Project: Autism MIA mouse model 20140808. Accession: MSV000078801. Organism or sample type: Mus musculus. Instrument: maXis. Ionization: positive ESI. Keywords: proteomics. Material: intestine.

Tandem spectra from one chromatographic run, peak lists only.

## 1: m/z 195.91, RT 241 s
strong (>30%): 56.96 100.95 113.96 119.10 130.98 137.50 140.02 142.08 152.95 153.53 154.95 156.48 156.96 161.04 161.48 163.47 167.09 174.10 174.97 175.04 175.15 176.97 177.02 179.99 181.49 182.58 189.46 192.99
medium (5-30%): 101.95 119.74 130.97 136.92 138.95 138.97 141.97 154.60

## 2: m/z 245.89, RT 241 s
strong (>30%): 109.68 113.57 131.04 134.94 138.94 152.95 154.95 171.13 175.34 180.13 194.92 195.00 200.64 209.65 209.93 211.95 223.55 226.18 226.92 227.16 232.97 246.04
medium (5-30%): 83.73 94.45 104.52 135.94 137.51 143.53 144.69 191.11 209.55 210.89 231.92 232.09 232.40 233.80

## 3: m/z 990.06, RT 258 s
strong (>30%): 725.66 776.19 908.09 921.99 923.04
medium (5-30%): 159.03 594.67 635.99 744.67 786.67 808.90 822.20 823.75 838.85 841.87 876.19 905.71 919.76 921.50 922.97 923.12 924.03 934.15 944.23
weak (<5%): 154.93 156.73 573.46

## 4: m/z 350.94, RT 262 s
strong (>30%): 136.95 137.18 143.36 165.00 166.91 173.02 176.07 186.95 204.91 206.07 237.03 252.95 258.97 260.09 260.99 262.98 263.01 264.11 274.94 276.53 276.89 278.09 280.94 288.93 290.97 291.03 296.93 299.97 309.05 309.95 318.99 320.88 330.04 330.98 334.91 344.03

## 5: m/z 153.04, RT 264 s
strong (>30%): 69.18 94.55 102.00 105.00 110.03 110.98 111.05 116.00 116.93 117.53 118.07 118.92 119.02 119.52 120.23 126.86 128.02 128.99 131.00 131.17 132.05 133.03 134.47 134.94 136.01 136.08 136.95 139.53 142.50 143.00 147.00 151.02 151.06 152.96 152.98 153.05

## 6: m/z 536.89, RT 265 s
strong (>30%): 135.00 211.13 236.97 238.97 244.81 248.81 290.19 291.10 302.89 374.82 378.42 378.67 388.91 390.95 410.84 416.52 418.43 421.95 428.84 428.92 429.10 430.84 431.83 443.93 445.33 448.85 449.86 452.48 459.90 461.96 464.88 466.90 468.85 469.93 500.51 511.03

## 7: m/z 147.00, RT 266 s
strong (>30%): 60.48 96.09 106.96 110.98 113.01 115.23 122.02 124.80 124.97 125.04 128.04 128.98 130.01 131.93 133.98 134.95 135.98 142.98 143.49
medium (5-30%): 115.97 118.92 123.04 125.06 134.97 139.02 141.02

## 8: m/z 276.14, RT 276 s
strong (>30%): 64.87 69.17 128.98 157.75 160.97 162.94 163.91 169.51 177.08 180.95 186.95 192.99 195.91 196.01 197.00 201.94 204.95 205.88 207.13 212.94 216.97 218.95 221.92 223.92 227.90 227.95 230.95 234.95 235.94 246.47 250.90 251.99 257.96 259.10 268.97 276.19

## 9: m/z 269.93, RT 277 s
strong (>30%): 72.92 103.99 110.08 136.07 137.04 149.03 154.90 158.44 169.60 174.97 175.00 190.97 192.90 193.00 195.98 199.98 204.00 205.01 214.95 216.98 222.95 228.91 230.93 233.95 234.95 236.41 237.96 240.94 246.94 247.98 250.91 252.94 254.95 259.92 260.43 269.88

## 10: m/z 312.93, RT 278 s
strong (>30%): 45.36 122.98 146.96 170.01 175.42 189.93 192.90 198.01 203.03 203.92 219.02 231.97 241.98 256.84 257.94 258.90 259.50 260.92 260.97 261.92 263.99 264.93 265.49 269.02 269.48 270.91 271.17 276.91 280.39 281.96 283.94 285.28 287.90 288.96 293.38 294.92

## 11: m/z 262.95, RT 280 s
strong (>30%): 67.77 84.47 120.96 150.25 165.01 173.98 174.99 177.97 179.95 182.98 183.96 192.01 198.47 198.93 198.96 200.13 200.94 202.63 206.97 216.96 222.46 224.46 225.53 226.93 227.46 232.92 232.95 234.95 236.96 240.87 244.93 246.13 246.16 248.94 252.96 253.91

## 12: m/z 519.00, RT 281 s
strong (>30%): 269.54 340.90 360.98 372.87 381.39 381.97 403.40 408.89 413.38 413.87 413.94 431.53 432.17 460.43 460.84 485.82 498.49 502.25 507.49
medium (5-30%): 232.93 252.96 376.58 395.52 399.85 412.89 423.83 430.36 439.85 446.30 455.85 468.91 498.63 500.87 501.81 508.00 510.00

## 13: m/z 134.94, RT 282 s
strong (>30%): 49.89 53.47 79.67 87.10 88.82 98.96 106.96 110.43 110.97 115.97 116.93 116.97 119.51 120.94 122.01 124.98 128.98 132.03 133.23 134.93 134.98
medium (5-30%): 113.94 114.01 126.15 132.02 132.09

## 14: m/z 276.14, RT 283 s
strong (>30%): 113.04 135.94 146.83 170.93 172.95 178.93 180.94 198.95 198.96 202.86 205.03 206.95 210.89 211.00 211.49 213.95 215.68 218.95 218.99 224.44 224.48 224.56 224.93 227.95 228.02 230.00 230.93 234.91 234.95 239.95 240.92 257.49 257.96 266.91 267.44 276.19

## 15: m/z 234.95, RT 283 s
strong (>30%): 151.00 186.97 197.97 198.93 216.94 218.94 234.95
medium (5-30%): 110.69 127.94 128.99 133.97 134.95 152.95 159.03 163.02 164.97 167.91 168.46 168.92 170.96 182.44 182.95 186.94 190.20 195.93 199.95 201.93 209.92 209.94 210.64 210.98 215.10 220.98 225.05 231.93 231.95

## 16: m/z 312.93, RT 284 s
strong (>30%): 94.42 95.20 175.00 180.46 198.95 202.53 210.95 215.02 221.89 224.44 230.93 254.51 255.93 258.71 258.89 259.89 262.50 266.90 266.94 271.90 273.89 276.87 276.91 284.43 288.91 288.93 290.44 290.91 291.91 291.99 294.92 295.92 298.01 299.91 303.95 312.93

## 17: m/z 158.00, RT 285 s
strong (>30%): 106.99 115.97 124.97 133.98 142.98 145.49
medium (5-30%): 45.33 87.94 96.00 97.96 100.99 106.96 107.01 110.98 116.46 116.93 116.97 116.98 117.93 118.92 123.01 129.01 131.50 133.95 134.15 134.48 134.98 135.49 138.95 139.57 143.98 144.49 145.16 147.54 151.99 152.96

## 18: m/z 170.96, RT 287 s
strong (>30%): 52.90 87.64 88.98 92.02 92.22 105.07 110.97 115.97 116.93 117.93 118.92 124.05 124.97 125.47 125.98 126.51 128.99 130.01 131.00 132.01 133.98 134.94 138.53 142.99 145.10 145.37 149.97 152.95 153.00 156.96 159.00 159.47 163.95 165.00 165.99
medium (5-30%): 170.97

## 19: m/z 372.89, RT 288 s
strong (>30%): 85.78 118.98 137.05 180.95 194.92 197.55 272.89 274.41 290.89 294.93 308.88 309.88 310.38 313.96 314.88 315.44 316.87 323.92 324.93 325.40 326.92 327.88 329.87 330.90 333.75 334.45 336.88 337.89 345.87 352.88 354.89 354.95 356.88 361.88 362.87 372.89

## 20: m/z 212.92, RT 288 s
strong (>30%): 115.97 124.97 125.98 133.98 142.99 163.97
medium (5-30%): 56.23 80.27 98.45 100.99 102.27 106.96 107.47 116.97 125.48 126.97 128.99 132.10 134.48 134.98 135.98 138.37 140.51 142.93 164.46 164.96 172.97 174.98 191.94 194.93 194.96 194.99 197.96 200.11 209.94 213.00

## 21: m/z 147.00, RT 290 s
strong (>30%): 106.96 115.97 124.97 133.98 142.98
medium (5-30%): 72.16 90.71 97.01 97.96 98.46 98.98 100.12 107.00 107.09 107.97 117.97 125.02 126.02 126.97 128.99 130.01 130.09 134.07 134.48 134.94 134.98 135.00 138.53 143.48 144.96 147.38
weak (<5%): 133.47

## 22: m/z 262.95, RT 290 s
strong (>30%): 61.08 100.98 101.98 133.98 153.00 173.06 175.02 180.91 182.94 187.00 188.98 191.02 193.46 198.93 221.93 223.11 223.94 224.99 226.92 228.12 228.93 231.91 234.95 235.94 237.94 239.96 242.95 244.94 246.14 246.91 247.94 248.96 252.96 253.00 255.04 262.95

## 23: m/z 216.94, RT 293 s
strong (>30%): 50.20 98.99 116.00 119.96 126.00 134.94 135.98 138.93 142.98 156.96 158.98 164.92 165.62 167.03 170.05 170.97 172.01 173.95 173.97 174.46 175.97 178.00 179.97 180.98 184.44 184.96 194.92 198.76 198.99 200.95 201.45 203.96 204.96 207.01 210.95 212.53

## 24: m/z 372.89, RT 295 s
strong (>30%): 240.94 260.89 263.89 264.87 271.39 289.45 292.26 308.87 318.87 326.52 327.88 331.88 336.88 354.89 356.88 362.34 370.91 372.90
medium (5-30%): 170.96 259.25 264.96 270.04 306.92 311.93 320.02 327.41 335.96 338.41 339.87 344.94 348.86 355.88 355.92 361.88 362.44 372.86

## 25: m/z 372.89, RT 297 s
strong (>30%): 97.08 113.04 182.94 192.73 236.96 253.37 258.24 258.97 259.24 261.49 280.23 281.90 282.84 286.47 286.92 288.95 301.05 306.47 306.90 307.89 311.90 318.85 319.39 326.89 327.34 328.91 336.87 346.89 352.85 354.89 354.93 355.90 356.88 372.90
medium (5-30%): 308.90 347.86

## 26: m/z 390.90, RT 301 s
strong (>30%): 70.79 106.72 149.03 213.08 259.91 267.27 273.03 282.90 290.90 292.85 294.87 295.87 300.08 302.87 302.97 306.91 310.87 313.45 327.87 331.88 332.95 344.91 347.87 348.42 350.88 354.88 354.94 358.87 391.27
medium (5-30%): 135.13 315.20 319.15 331.22 342.69 370.92 372.89

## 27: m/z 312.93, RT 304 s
strong (>30%): 58.24 93.76 148.21 185.14 198.39 238.17 238.92 249.94 253.48 254.92 257.92 259.91 260.46 260.90 270.91 271.42 276.04 276.91 281.90 286.90 287.38 291.35 294.92 294.97 295.92 299.91 302.42 309.90 312.94
medium (5-30%): 126.68 198.03 252.90 261.91 273.88 277.90 285.27

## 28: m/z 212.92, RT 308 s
strong (>30%): 97.96 106.96 115.97 124.98 132.11 133.98 134.48 143.98 152.95 163.96 172.97 184.97 194.96 212.92
medium (5-30%): 52.97 99.80 115.80 115.94 122.95 126.47 127.51 132.95 133.27 134.94 134.98 135.98 142.59 154.96 156.97 168.92 173.97 174.97 179.13 192.49 200.95 201.93

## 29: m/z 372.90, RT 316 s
strong (>30%): 212.93 222.95 232.91 245.87 247.92 250.95 260.99 267.39 292.40 294.16 299.19 301.40 306.04 309.91 318.36 318.86 323.50 334.41 336.87 338.57 350.38 350.45 354.89 356.88 357.02 366.85 372.90
medium (5-30%): 212.96 281.89 282.14 326.86 327.61 337.88 341.37 355.90 362.89

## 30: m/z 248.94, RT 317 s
strong (>30%): 117.02 134.98 145.44 155.98 157.98 163.97 172.96 173.04 182.97 194.91 205.12 205.94 211.98 212.46 215.42 216.91 218.09 218.44 219.42 227.95 230.92 231.93 232.90 232.93 232.96 236.95 237.95 247.12 248.94
medium (5-30%): 140.92 190.99 195.90 210.93 213.91 214.91 235.46

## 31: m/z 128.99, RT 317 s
strong (>30%): 46.22 48.13 88.99 110.01 116.93
medium (5-30%): 68.50 99.47 116.21 118.96

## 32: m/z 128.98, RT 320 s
strong (>30%): 47.62 50.06 56.28 62.60 62.74 63.79 88.48 89.47 106.49 109.62 116.93 116.97
medium (5-30%): 46.42 107.52

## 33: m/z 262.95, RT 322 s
strong (>30%): 73.25 120.07 126.69 131.00 133.99 136.93 152.95 168.33 173.46 173.98 175.45 182.97 184.97 198.93 200.14 201.96 203.04 205.44 205.92 211.88 213.96 216.94 226.92 230.46 232.93 234.46 234.96 235.95 241.92 244.93 246.90 246.93 249.95 260.08 261.14 262.94

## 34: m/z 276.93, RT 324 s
strong (>30%): 70.80 80.08 86.91 88.47 124.85 130.06 134.95 152.96 154.94 162.94 162.97 180.95 186.91 198.96 207.02 212.02 216.95 217.95 222.92 226.98 227.95 228.44 234.95 236.87 238.50 238.94 239.41 241.44 249.94 252.97 256.99 257.97 258.92 259.91 276.94
medium (5-30%): 207.05

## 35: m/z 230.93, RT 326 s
strong (>30%): 64.33 70.37 83.21 106.96 116.98 123.72 128.01 130.95 136.92 141.50 143.77 143.99 150.50 150.91 152.96 153.00 154.59 155.92 156.95 172.99 176.95 186.62 186.97 191.95 192.97 193.97 194.91 195.63 196.90 205.59 208.01 212.96 214.00 225.44 227.95 230.93

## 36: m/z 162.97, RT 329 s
strong (>30%): 97.96 106.96 115.97 118.52 124.98 125.48 133.98 142.98 154.95
medium (5-30%): 78.69 88.95 101.06 107.46 107.97 112.00 112.03 116.93 116.98 117.47 124.83 125.97 134.48 134.94 134.98 139.03 143.06 143.98 145.96 150.50 152.95 153.52 154.98 155.01 156.48 161.14 163.00

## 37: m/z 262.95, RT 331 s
strong (>30%): 45.05 74.44 152.96 155.04 163.97 167.01 178.95 182.91 198.92 206.88 211.13 218.15 226.93 227.95 230.44 230.93 234.44 234.96 238.94 239.89 244.94 244.98 245.93 246.14 247.96 251.91 262.94
medium (5-30%): 160.51 166.97 197.96 216.68 216.94 220.87 228.92 252.98 258.15

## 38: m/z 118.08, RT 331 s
strong (>30%): 57.22 90.48 96.00 105.52 108.49 114.01 117.94 118.12

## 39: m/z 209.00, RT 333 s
strong (>30%): 101.06 101.34 106.96 107.46 116.47 116.94 120.96 124.97 125.94 125.98 130.97 132.10 133.98 134.01 134.49 134.98 140.00 142.98 143.48 145.78 146.99 148.88 152.95 160.94 166.95 169.99 172.72 172.96 179.01 181.02 184.97 185.96 190.98 191.95 193.95 202.96

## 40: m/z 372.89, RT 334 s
strong (>30%): 100.84 170.13 254.90 281.96 284.41 343.86 354.89
medium (5-30%): 107.55 169.28 193.04 214.92 249.02 276.93 292.92 304.95 310.88 311.91 312.92 313.92 314.92 318.87 323.86 326.92 326.95 328.94 331.40 332.85 336.87 337.87 338.99 345.38 346.87 346.97 354.91 355.88 372.90
